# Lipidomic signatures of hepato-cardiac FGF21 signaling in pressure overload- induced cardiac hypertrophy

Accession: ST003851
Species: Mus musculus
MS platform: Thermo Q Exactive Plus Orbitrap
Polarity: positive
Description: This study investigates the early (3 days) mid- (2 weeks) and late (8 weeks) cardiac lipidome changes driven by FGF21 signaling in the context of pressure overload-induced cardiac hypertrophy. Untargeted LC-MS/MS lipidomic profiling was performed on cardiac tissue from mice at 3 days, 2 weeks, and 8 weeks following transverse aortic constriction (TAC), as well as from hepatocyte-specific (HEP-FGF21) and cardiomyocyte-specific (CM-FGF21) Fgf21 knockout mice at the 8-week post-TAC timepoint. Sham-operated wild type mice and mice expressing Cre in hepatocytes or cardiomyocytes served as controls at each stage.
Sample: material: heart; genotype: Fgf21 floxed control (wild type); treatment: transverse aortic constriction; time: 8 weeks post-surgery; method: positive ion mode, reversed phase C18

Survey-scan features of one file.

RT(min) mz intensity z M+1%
17.13 205.1615 6.3e5 - -
17.16 749.5465 9.3e5 - -
17.16 208.1699 9.0e5 - -
17.16 482.4057 8.0e5 - -
17.16 285.2174 7.3e5 - -
17.16 236.1397 7.3e5 - -
17.19 265.1660 7.0e5 - -
17.19 211.1917 6.5e5 - -
17.25 272.1758 6.5e5 - -
17.28 238.1994 6.9e5 - -
17.28 270.1966 6.5e5 - -
17.31 183.1574 6.8e5 - -
17.31 171.1575 6.3e5 - -
17.31 291.2260 5.7e5 - -
17.34 152.1436 7.2e5 - -
17.37 211.1556 6.1e5 - -
17.40 280.2383 6.6e5 - -
17.43 313.2122 7.7e5 - -
17.49 529.3682 6.8e5 - -
17.54 224.1838 9.3e5 - -
17.60 228.1345 7.4e5 - -
17.60 210.1239 6.0e5 - -
17.63 268.2384 5.6e5 - -
17.66 170.1372 9.0e5 - -
17.66 152.1436 7.8e5 - -
17.66 197.1845 7.2e5 - -
17.69 205.1616 6.4e5 - -
17.69 263.1392 6.3e5 - -
17.72 295.2492 6.7e5 - -
17.78 193.1613 7.2e5 - -
17.81 705.5203 1.1e6 - -
17.81 275.1755 8.3e5 - -
17.81 168.1216 7.8e5 - -
17.81 236.1398 6.9e5 - -
17.81 263.1948 6.8e5 - -
17.84 529.3681 6.7e5 - -
17.87 265.1661 7.1e5 - -
17.90 209.1763 7.4e5 - -
17.90 305.2451 6.9e5 - -
17.93 183.1213 9.6e5 - -
17.93 209.1845 7.4e5 - -
17.96 263.1393 7.8e5 - -
17.96 202.1804 6.7e5 - -
17.99 285.2175 7.3e5 - -
18.02 238.1995 8.0e5 - -
18.02 310.2126 7.1e5 - -
18.02 272.1759 7.1e5 - -
18.02 238.2027 6.0e5 - -
18.05 233.1288 7.3e5 - -
18.08 257.1497 7.7e5 - -
18.08 189.1319 6.7e5 - -
18.11 213.1681 9.1e5 - -
18.14 284.2123 7.5e5 - -
18.19 571.4150 1.1e6 - -
18.19 159.1131 6.9e5 - -
18.22 331.2606 7.8e5 - -
18.25 313.2123 7.4e5 - -
18.25 183.1574 7.2e5 - -
18.25 348.2953 6.8e5 - -
18.28 242.1501 7.1e5 - -
18.28 189.1027 6.9e5 - -
18.28 315.2545 6.5e5 - -
18.28 280.2384 6.5e5 - -
18.31 169.0974 1.1e6 - -
18.31 238.1075 9.4e5 - -
18.37 262.2028 8.9e5 - -
18.37 308.1970 6.9e5 - -
18.37 305.2225 6.9e5 - -
18.37 270.1815 6.3e5 - -
18.40 323.2331 6.3e5 - -
18.43 238.1440 8.5e5 - -
18.43 159.1212 8.2e5 - -
18.46 193.0975 8.2e5 - -
18.46 183.1574 7.2e5 - -
18.46 209.1763 7.0e5 - -
18.52 181.1702 8.3e5 - -
18.55 163.0869 8.3e5 - -
18.55 270.1966 6.6e5 - -
18.58 185.1732 9.3e5 - -
18.58 305.2451 7.4e5 - -
18.61 307.2017 1.0e6 - -
18.61 284.2526 8.5e5 - -
18.61 333.2840 7.4e5 - -
18.61 295.2493 7.0e5 - -
18.64 154.1422 9.3e5 - -
18.67 253.2104 9.5e5 - -
18.67 173.1078 8.7e5 - -
18.70 297.2290 6.8e5 - -
18.70 269.1497 6.0e5 - -
18.73 198.1129 6.8e5 - -
18.76 293.1860 9.4e5 - -
18.82 661.4939 1.0e6 - -
18.82 178.0866 7.8e5 - -
18.85 233.1288 8.1e5 - -
18.85 396.3324 7.8e5 - -
18.88 338.3419 9.5e5 - -
18.88 188.1648 8.1e5 - -
18.91 155.1546 9.2e5 - -
18.91 321.2538 9.0e5 - -
18.91 291.2374 8.2e5 - -
18.94 257.1498 1.0e6 - -
18.96 242.1501 1.1e6 - -
18.96 262.1552 9.7e5 - -
18.99 256.1657 1.1e6 - -
18.99 159.1130 1.1e6 - -
18.99 305.1973 1.0e6 - -
19.02 228.1346 1.1e6 - -
19.44 151.1121 3.7e5 - -
19.47 282.1926 3.8e5 - -
19.47 166.0866 3.3e5 - -
19.53 233.1287 4.1e5 - -
19.60 836.5958 3.9e5 - -
19.60 189.1026 3.7e5 - -
19.75 236.1838 3.8e5 - -
19.75 320.2810 3.4e5 - -
